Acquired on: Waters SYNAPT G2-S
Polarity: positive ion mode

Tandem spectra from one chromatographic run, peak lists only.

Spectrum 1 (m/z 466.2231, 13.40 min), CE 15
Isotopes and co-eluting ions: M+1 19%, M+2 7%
[279.7415, 100] [342.1344, 46] [362.1541, 39] [366.6878, 35] [310.2163, 33] [386.1738, 32] [206.9934, 28] [390.1595, 26] [394.1582, 23] [96.0791, 23] [423.0588, 22] [394.3015, 21] [181.0356, 21] [208.0965, 21] [228.9243, 20] [251.1201, 20] [374.1359, 20] [439.4203, 19] [222.0641, 18] [280.1150, 18] [372.9256, 18] [172.1085, 17] [289.2157, 17] [430.3343, 17] [138.0973, 16] [181.1004, 16] [98.0568, 16] [155.0880, 16] [255.1371, 16] [362.2156, 15] [152.0054, 14] [339.0780, 14] [403.1775, 14] [369.2878, 14] [384.1712, 13] [370.1336, 13]

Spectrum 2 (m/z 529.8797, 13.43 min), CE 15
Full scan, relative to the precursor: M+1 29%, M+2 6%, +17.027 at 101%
[170.0618, 100] [350.9114, 90] [428.2086, 61] [483.1784, 59] [522.6238, 59] [168.0851, 58] [214.8930, 57] [174.0823, 56] [60.9381, 41] [120.8783, 41] [122.0588, 41] [138.0177, 41] [211.8869, 39] [255.3147, 39] [368.8323, 39] [345.0011, 39] [515.2042, 37] [510.2181, 37] [103.0614, 37] [437.0851, 35] [440.7231, 35] [238.0873, 34] [327.8456, 34] [263.8428, 33] [267.0765, 33] [470.6704, 33] [490.7848, 33] [170.0130, 32] [191.2042, 32] [197.1241, 32] [459.3296, 32] [466.1212, 32] [113.8766, 31] [197.0909, 31] [107.1430, 30] [383.1239, 30]

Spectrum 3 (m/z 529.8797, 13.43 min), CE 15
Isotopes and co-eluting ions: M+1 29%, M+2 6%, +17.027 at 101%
[517.9405, 100] [417.1579, 96] [439.1867, 65] [486.1732, 62] [497.2046, 62] [212.1824, 57] [256.0867, 49] [321.2059, 46] [331.0642, 46] [163.0740, 44] [333.0947, 44] [506.7227, 44] [377.1728, 43] [178.0660, 43] [275.1379, 42] [380.6544, 42] [469.1342, 38] [515.3298, 38] [354.7261, 38] [426.2296, 38] [158.0568, 37] [212.0318, 37] [288.1096, 37] [307.1523, 37] [216.1087, 36] [255.9994, 36] [381.1476, 36] [440.9677, 35] [216.9958, 34] [142.0842, 33] [399.0852, 33] [271.0987, 32] [510.7284, 32] [426.3396, 32] [199.1192, 31] [200.0980, 31]

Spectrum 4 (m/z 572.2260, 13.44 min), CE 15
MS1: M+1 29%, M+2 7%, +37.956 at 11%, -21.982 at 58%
[572.2236, 100] [351.1430, 9] [554.2161, 8] [480.4749, 8] [507.8621, 8] [521.8875, 8] [419.3019, 7] [87.9480, 7] [424.1540, 7] [540.2036, 7] [164.9055, 6] [287.7318, 6] [456.8427, 6] [302.1330, 6] [241.2372, 6] [408.6740, 6] [201.8921, 6] [471.8692, 6] [486.6873, 6] [150.0495, 6] [392.8769, 6] [568.6575, 5] [219.2801, 5] [218.7465, 5] [483.1882, 5] [122.9966, 5] [498.4891, 5] [525.1908, 5] [536.1991, 5] [152.0584, 4] [356.1557, 4] [485.5931, 4] [400.7903, 4] [557.4957, 4] [454.1992, 4] [568.9659, 4]

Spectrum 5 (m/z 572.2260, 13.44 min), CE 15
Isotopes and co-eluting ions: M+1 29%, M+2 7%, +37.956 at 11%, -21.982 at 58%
[572.2263, 100] [484.1736, 14] [313.3653, 8] [514.1968, 8] [465.5097, 8] [413.6624, 7] [494.9846, 7] [266.1120, 6] [369.6534, 6] [554.2085, 6] [329.1418, 6] [523.8810, 6] [525.8863, 6] [436.1882, 6] [521.6908, 6] [327.8242, 6] [435.1812, 6] [541.7299, 5] [493.6936, 5] [336.3778, 5] [408.7995, 5] [513.6868, 5] [486.8469, 5] [299.2137, 4] [474.1651, 4] [528.9849, 4] [202.0629, 4] [375.3224, 4] [428.8509, 4] [445.6934, 4] [448.1713, 4] [185.0957, 4] [357.1346, 4] [478.8454, 4] [228.1381, 4] [515.6955, 4]

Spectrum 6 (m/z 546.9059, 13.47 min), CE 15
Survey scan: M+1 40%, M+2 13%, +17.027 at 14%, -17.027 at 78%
[378.1606, 100] [149.9291, 91] [224.9535, 80] [489.1872, 80] [526.2214, 78] [530.8692, 68] [258.8941, 66] [179.0468, 65] [480.1918, 65] [361.1337, 62] [515.2114, 60] [332.1558, 57] [270.1100, 57] [470.8685, 56] [242.1167, 56] [97.0651, 52] [415.1812, 52] [255.0947, 48] [474.6888, 48] [489.7088, 48] [446.8306, 47] [503.3592, 47] [310.2164, 45] [282.3279, 43] [87.0948, 43] [121.0630, 42] [358.1322, 42] [69.9975, 41] [466.6827, 41] [299.7280, 41] [456.6759, 41] [494.6519, 41] [225.0893, 40] [286.7014, 39] [381.9933, 38] [498.1884, 38]

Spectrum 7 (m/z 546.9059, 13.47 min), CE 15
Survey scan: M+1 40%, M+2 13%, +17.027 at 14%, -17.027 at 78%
[378.1556, 100] [295.8015, 90] [444.1840, 89] [357.1612, 75] [524.7321, 75] [361.1365, 61] [288.1166, 51] [333.1381, 50] [535.5262, 48] [305.1477, 47] [507.4005, 47] [494.1797, 46] [389.1020, 45] [208.0948, 44] [468.1927, 44] [538.3233, 42] [406.1679, 40] [127.9553, 39] [427.8419, 38] [472.1716, 38] [436.1773, 38] [456.6892, 37] [363.6501, 36] [514.2347, 36] [147.0784, 35] [414.1145, 35] [328.1300, 35] [188.0294, 33] [420.6609, 33] [271.1398, 33] [529.2090, 32] [530.2137, 31] [412.5059, 30] [496.1869, 30] [523.7711, 30] [405.1424, 29]

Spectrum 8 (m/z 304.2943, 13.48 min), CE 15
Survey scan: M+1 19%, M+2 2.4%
[304.2939, 100] [212.2331, 76] [91.0532, 46] [213.2371, 8] [298.1403, 4] [243.2066, 4] [231.2300, 3] [92.0553, 3]

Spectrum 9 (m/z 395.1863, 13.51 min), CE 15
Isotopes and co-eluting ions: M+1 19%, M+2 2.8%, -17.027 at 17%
[296.2904, 100] [305.1479, 62] [374.8470, 45] [85.0842, 38] [330.1367, 36] [255.9038, 35] [360.9854, 34] [162.0007, 32] [368.7632, 31] [296.9119, 30] [201.0917, 29] [252.8318, 29] [109.0644, 28] [121.0853, 27] [273.9135, 27] [315.0927, 26] [285.1748, 24] [168.0626, 22] [153.0893, 21] [294.9118, 21] [238.9043, 20] [285.7363, 20] [292.9524, 17] [186.0946, 15] [276.8582, 15] [313.9112, 15] [197.9813, 14] [234.9354, 14] [359.0652, 14] [150.0496, 13] [147.0806, 11] [173.0562, 11] [262.0893, 11] [287.1251, 11] [126.0547, 10] [201.1253, 10]

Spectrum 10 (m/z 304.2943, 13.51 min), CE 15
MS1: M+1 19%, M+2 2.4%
[304.2948, 100] [212.2336, 48] [91.0527, 34] [213.2367, 11] [92.0565, 3] [236.9357, 3] [250.2039, 2] [105.0677, 2] [79.0535, 2]

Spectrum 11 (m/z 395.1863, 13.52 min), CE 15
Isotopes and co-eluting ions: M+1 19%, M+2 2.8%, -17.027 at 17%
[171.0752, 100] [177.1341, 61] [268.9117, 57] [268.9189, 57] [133.0648, 56] [114.0921, 53] [376.2886, 52] [296.2866, 46] [195.0876, 44] [285.0185, 42] [296.9155, 42] [267.1276, 40] [302.8829, 39] [293.9554, 38] [303.0939, 37] [296.9062, 36] [170.9870, 33] [185.0934, 31] [250.1498, 30] [228.0640, 29] [147.0783, 27] [207.0991, 27] [353.1174, 27] [193.0809, 25] [296.3351, 24] [243.0770, 23] [197.1129, 22] [300.1167, 22] [272.9405, 21] [282.0365, 21] [138.0512, 19] [242.1101, 19] [291.3439, 19] [268.9799, 18] [273.9100, 18] [333.1325, 18]

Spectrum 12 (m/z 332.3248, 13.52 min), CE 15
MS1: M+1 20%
[332.3251, 100] [240.2638, 52] [91.0528, 21] [241.2665, 9] [273.8436, 2]

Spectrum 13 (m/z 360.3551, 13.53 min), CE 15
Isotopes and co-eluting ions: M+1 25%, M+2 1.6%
[360.3553, 100] [268.2955, 44] [91.0521, 9] [269.2989, 7] [122.0968, 5] [269.2924, 4] [287.0602, 3] [226.1090, 3] [132.0811, 3] [273.0962, 3] [150.0887, 2] [177.0846, 2] [127.0201, 2] [269.7276, 2] [348.7832, 2] [130.0296, 2] [176.0691, 2] [269.0908, 2] [321.1434, 2] [266.0404, 2] [245.0457, 2]

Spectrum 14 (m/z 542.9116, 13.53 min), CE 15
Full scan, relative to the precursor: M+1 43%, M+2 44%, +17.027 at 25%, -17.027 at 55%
[329.0888, 100] [529.8824, 99] [463.3563, 95] [538.9053, 83] [462.1811, 80] [472.1826, 80] [427.8590, 78] [392.1857, 77] [258.8953, 76] [481.9015, 65] [519.2136, 63] [536.0687, 63] [229.1153, 60] [271.1061, 54] [140.0713, 53] [539.1033, 53] [269.1148, 52] [499.1869, 52] [232.1058, 51] [240.0610, 51] [209.1086, 50] [352.7717, 50] [405.7630, 50] [328.1095, 49] [434.6596, 49] [403.8210, 48] [284.9037, 47] [512.2608, 47] [400.1778, 46] [527.8812, 45] [521.1873, 44] [322.0485, 43] [287.0778, 41] [83.0854, 40] [427.4960, 39] [530.2238, 39]

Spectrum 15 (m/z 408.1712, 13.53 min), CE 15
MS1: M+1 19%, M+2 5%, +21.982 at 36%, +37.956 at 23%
[180.0987, 100] [208.0929, 68] [135.0781, 32] [119.0826, 21] [254.1151, 18] [109.0988, 15] [253.1133, 15] [190.0835, 13] [95.0833, 12] [286.0663, 12] [188.0327, 11] [226.1017, 10] [163.0723, 10] [230.9743, 10] [247.1573, 10] [117.0683, 10] [374.1461, 10] [191.0645, 9] [194.0760, 8] [272.1291, 8] [333.1305, 8] [225.1204, 8] [144.0804, 7] [155.1043, 7] [209.0966, 7] [243.0980, 7] [98.0767, 7] [152.1047, 6] [108.0897, 6] [179.0590, 6] [107.0831, 6] [395.2299, 6] [163.0835, 6] [225.1100, 6] [93.0679, 6] [347.8888, 6]

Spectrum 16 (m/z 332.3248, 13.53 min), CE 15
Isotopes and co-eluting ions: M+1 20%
[332.3248, 100] [240.2641, 53] [91.0532, 21] [241.2673, 13] [92.0572, 2]

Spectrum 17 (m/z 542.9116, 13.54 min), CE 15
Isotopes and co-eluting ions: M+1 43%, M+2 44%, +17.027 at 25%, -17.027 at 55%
[530.8322, 100] [459.9059, 47] [223.8854, 45] [456.4980, 45] [408.1573, 43] [243.0637, 40] [141.0668, 39] [318.0522, 39] [528.1882, 38] [300.9060, 37] [427.8534, 34] [535.1924, 34] [403.1679, 32] [470.8718, 30] [228.1405, 30] [295.7910, 30] [339.1151, 30] [423.8523, 28] [439.9805, 28] [189.0506, 27] [432.1541, 27] [205.9902, 26] [526.8826, 26] [101.0569, 25] [481.1820, 24] [411.2274, 24] [492.1693, 24] [529.2023, 24] [469.6736, 23] [165.0699, 22] [262.0665, 22] [438.6775, 22] [401.0440, 21] [421.0649, 21] [196.8803, 21] [530.3694, 21]

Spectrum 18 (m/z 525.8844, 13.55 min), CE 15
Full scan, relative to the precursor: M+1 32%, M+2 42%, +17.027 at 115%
[495.8360, 100] [403.8173, 87] [381.1371, 84] [367.1531, 75] [298.8790, 72] [169.0730, 70] [64.8850, 61] [351.1126, 61] [183.0793, 60] [486.6648, 55] [173.1223, 53] [357.1537, 52] [275.3003, 50] [479.7344, 50] [156.0903, 49] [342.2244, 49] [416.3220, 48] [384.6913, 47] [335.2037, 46] [359.1506, 46] [251.1201, 45] [274.1528, 45] [511.3506, 45] [433.4981, 44] [343.4231, 42] [381.2129, 42] [442.0604, 42] [473.5099, 42] [146.0602, 40] [183.2081, 40] [403.7492, 40] [451.8627, 39] [468.6709, 39] [477.6718, 39] [210.8557, 39] [121.0664, 39]

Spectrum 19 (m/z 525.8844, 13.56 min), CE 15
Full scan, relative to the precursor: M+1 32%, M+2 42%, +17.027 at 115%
[293.9631, 100] [353.7126, 93] [61.0697, 66] [425.1761, 65] [490.5280, 55] [486.1776, 54] [311.1265, 52] [241.1215, 51] [470.6758, 46] [365.1471, 45] [385.6582, 43] [294.9622, 40] [493.1600, 39] [465.6739, 38] [350.8037, 38] [512.1481, 38] [288.1166, 37] [351.1466, 37] [434.6628, 36] [510.5371, 36] [169.0629, 34] [219.0997, 34] [462.1704, 34] [464.6638, 31] [178.0807, 30] [477.1674, 30] [424.1585, 30] [333.2802, 29] [417.1611, 29] [418.1638, 29] [466.1598, 29] [154.0827, 27] [477.1786, 27] [212.1016, 26] [395.9308, 26] [261.1264, 25]

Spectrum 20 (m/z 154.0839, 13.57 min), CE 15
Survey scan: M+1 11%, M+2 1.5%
[80.0475, 100] [130.0648, 65] [154.0859, 56] [117.8858, 31]

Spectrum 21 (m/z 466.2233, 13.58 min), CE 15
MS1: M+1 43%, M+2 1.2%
[199.0967, 100] [208.0918, 80] [244.7297, 70] [74.0209, 68] [424.2575, 63] [141.9206, 55] [130.9446, 53] [231.0557, 51] [411.6583, 47] [461.5538, 46] [54.0174, 46] [313.1197, 45] [461.1964, 44] [82.9592, 44] [348.1414, 44] [410.3618, 44] [394.1164, 43] [154.0843, 42] [274.7951, 42] [316.1175, 39] [332.1183, 38] [158.1529, 37] [270.9944, 37] [364.8910, 37] [180.0975, 36] [240.2336, 36] [421.4753, 35] [95.9126, 34] [188.1044, 34] [252.0674, 34] [307.2556, 34] [354.9808, 34] [447.1850, 34] [457.4916, 34] [374.3025, 33] [94.9416, 32]

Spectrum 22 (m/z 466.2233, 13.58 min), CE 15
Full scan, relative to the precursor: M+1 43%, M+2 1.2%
[160.1415, 100] [303.9091, 99] [333.9583, 78] [408.3514, 78] [133.0647, 76] [336.1072, 74] [264.1105, 68] [136.0808, 65] [250.8431, 61] [228.0664, 57] [388.3898, 57] [357.9166, 56] [248.7841, 55] [154.0838, 50] [344.7853, 47] [366.1488, 46] [451.3127, 46] [452.1536, 43] [107.1035, 42] [132.0835, 41] [221.0708, 40] [191.8800, 36] [278.0944, 36] [341.1346, 36] [356.7620, 34] [399.6578, 34] [186.0157, 33] [278.1164, 31] [383.9395, 31] [159.8948, 29] [302.2136, 28] [190.0858, 28] [184.0713, 27] [241.0542, 27] [162.0893, 27] [164.1039, 26]

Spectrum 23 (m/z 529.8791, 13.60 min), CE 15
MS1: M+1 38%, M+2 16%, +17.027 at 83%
[435.4623, 100] [183.9943, 88] [335.7226, 81] [223.0374, 76] [290.8677, 76] [138.0383, 69] [430.8869, 69] [333.1371, 68] [145.8311, 66] [336.2594, 64] [52.0244, 58] [472.1729, 53] [94.0199, 51] [213.9039, 47] [436.0623, 47] [80.8684, 45] [98.0564, 45] [206.0797, 43] [102.9365, 42] [253.1150, 42] [356.0364, 42] [86.9439, 41] [456.5007, 41] [83.0847, 40] [523.1826, 39] [223.9721, 37] [503.3420, 37] [359.1218, 36] [291.7015, 35] [305.1441, 35] [316.0990, 35] [228.2627, 34] [260.8897, 34] [311.9819, 34] [392.1632, 34] [446.7923, 34]

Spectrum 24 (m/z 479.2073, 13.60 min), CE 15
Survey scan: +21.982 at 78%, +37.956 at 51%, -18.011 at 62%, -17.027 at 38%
[189.0885, 100] [307.1230, 85] [190.0918, 57] [262.1024, 56] [384.1142, 47] [145.0982, 44] [137.8748, 40] [234.1090, 40] [349.1495, 34] [279.1244, 33] [251.1329, 32] [280.1106, 32] [235.1163, 31] [244.0924, 29] [217.0981, 28] [426.1653, 25] [235.1311, 23] [407.2709, 22] [448.0654, 22] [377.6511, 22] [445.1621, 22] [106.0725, 20] [299.8676, 20] [310.3010, 19] [419.6766, 19] [263.1068, 19] [274.7529, 19] [160.0730, 17] [242.9192, 17] [281.1381, 17] [324.1407, 17] [121.0877, 17] [187.0913, 17] [446.1235, 17] [458.5218, 17] [154.0828, 16]

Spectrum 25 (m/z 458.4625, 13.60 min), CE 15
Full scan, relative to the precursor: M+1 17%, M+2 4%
[458.4663, 100] [366.4039, 31] [355.8102, 12] [366.3934, 12] [266.0667, 11] [235.0963, 10] [255.0317, 10] [318.9368, 10] [367.4082, 9] [244.0893, 9] [214.2421, 8] [278.1063, 8] [228.9687, 8] [368.4104, 8] [212.2355, 8] [209.0579, 7] [216.0965, 7] [303.1290, 7] [309.9630, 7] [271.1492, 7] [187.0515, 6] [140.1397, 6] [258.1055, 6] [261.1128, 6] [241.0475, 6] [351.8048, 6] [290.1007, 6] [307.1207, 6] [192.0829, 6] [385.2404, 6] [423.3328, 6] [442.1475, 6] [277.1468, 5] [338.1257, 5] [215.0465, 5] [262.1094, 5]

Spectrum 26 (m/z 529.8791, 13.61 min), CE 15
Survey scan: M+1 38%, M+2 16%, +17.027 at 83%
[378.1391, 100] [333.1470, 66] [153.0534, 59] [453.1747, 56] [501.2128, 54] [172.0755, 50] [465.2835, 49] [310.1243, 47] [418.3539, 47] [470.8775, 46] [339.1936, 45] [239.1057, 44] [298.0988, 42] [356.1556, 42] [189.1613, 40] [379.1683, 40] [497.2078, 40] [145.0955, 39] [84.0434, 38] [446.0546, 38] [436.4322, 37] [233.0432, 35] [289.0789, 35] [433.1753, 35] [123.9996, 34] [436.1351, 34] [133.0632, 33] [360.1553, 33] [360.1472, 32] [164.0492, 32] [226.1180, 32] [318.0657, 32] [195.0751, 31] [149.0571, 29] [270.1013, 29] [350.1612, 29]

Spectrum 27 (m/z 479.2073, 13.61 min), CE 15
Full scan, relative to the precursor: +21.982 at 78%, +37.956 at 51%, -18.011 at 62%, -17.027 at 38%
[234.1075, 100] [307.1215, 64] [189.0859, 54] [279.1250, 42] [279.1325, 33] [280.1300, 32] [262.1023, 30] [181.1575, 28] [217.0807, 26] [427.1430, 24] [307.1317, 23] [218.0778, 22] [382.1422, 20] [272.8953, 18] [471.1537, 18] [178.1185, 18] [251.1359, 18] [385.8509, 17] [244.0941, 16] [359.2625, 16] [223.0391, 16] [394.8407, 15] [428.1476, 14] [160.0871, 14] [273.0928, 14] [308.1256, 14] [367.7838, 14] [212.9173, 14] [390.1721, 14] [143.0822, 13] [160.1035, 13] [408.6609, 13] [228.1441, 12] [252.1439, 12] [411.1113, 12] [114.0525, 12]

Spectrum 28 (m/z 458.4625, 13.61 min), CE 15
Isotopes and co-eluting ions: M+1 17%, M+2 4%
[458.4621, 100] [366.4044, 59] [213.2374, 29] [279.1279, 28] [212.2313, 18] [288.1922, 14] [367.4061, 12] [189.0870, 11] [188.1092, 10] [397.1047, 10] [98.0196, 9] [179.0883, 9] [186.1469, 9] [243.0722, 9] [171.0769, 8] [198.1481, 8] [245.0902, 8] [134.0677, 8] [190.1220, 8] [142.0758, 8] [246.8903, 8] [204.0633, 8] [354.6840, 8] [427.1524, 8] [183.0803, 8] [215.0305, 8] [409.1420, 7] [428.1830, 7] [273.0925, 7] [287.1047, 6] [222.1588, 6] [255.9015, 6] [138.0562, 6] [156.9614, 6] [258.1186, 5] [322.1352, 5]

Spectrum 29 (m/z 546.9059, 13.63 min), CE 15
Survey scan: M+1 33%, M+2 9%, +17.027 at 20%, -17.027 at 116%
[276.1308, 100] [333.1403, 92] [470.2466, 76] [271.1384, 65] [300.9044, 59] [375.1827, 57] [516.2007, 57] [316.0292, 54] [457.0278, 54] [529.8778, 54] [258.8905, 50] [211.8216, 48] [437.0452, 48] [72.9570, 48] [347.0992, 47] [63.9026, 46] [215.1014, 45] [260.1234, 43] [93.9910, 43] [433.8786, 42] [441.1644, 41] [461.8474, 40] [423.1616, 40] [237.0668, 39] [251.1098, 38] [217.7628, 38] [364.1524, 37] [361.1236, 35] [194.0782, 34] [506.2288, 34] [532.2327, 34] [311.2875, 33] [516.3055, 33] [457.6821, 33] [470.5294, 33] [475.8418, 33]

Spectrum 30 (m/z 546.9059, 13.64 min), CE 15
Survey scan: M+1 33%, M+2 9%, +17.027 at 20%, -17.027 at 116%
[492.8654, 100] [305.1489, 85] [242.1140, 76] [481.5032, 75] [288.1186, 71] [331.6823, 54] [361.1385, 52] [287.1335, 52] [93.0686, 50] [452.1918, 47] [253.8926, 44] [361.1314, 41] [378.1645, 41] [484.5217, 41] [488.6999, 40] [532.2319, 40] [232.1303, 35] [318.1479, 33] [137.0686, 33] [260.1193, 32] [275.1446, 31] [333.1375, 31] [279.1245, 31] [252.0978, 30] [286.8998, 29] [505.1868, 29] [392.1439, 27] [488.1784, 27] [431.1550, 27] [345.7650, 27] [393.1012, 27] [545.3329, 27] [179.0795, 26] [481.1699, 26] [212.8886, 25] [388.8135, 25]
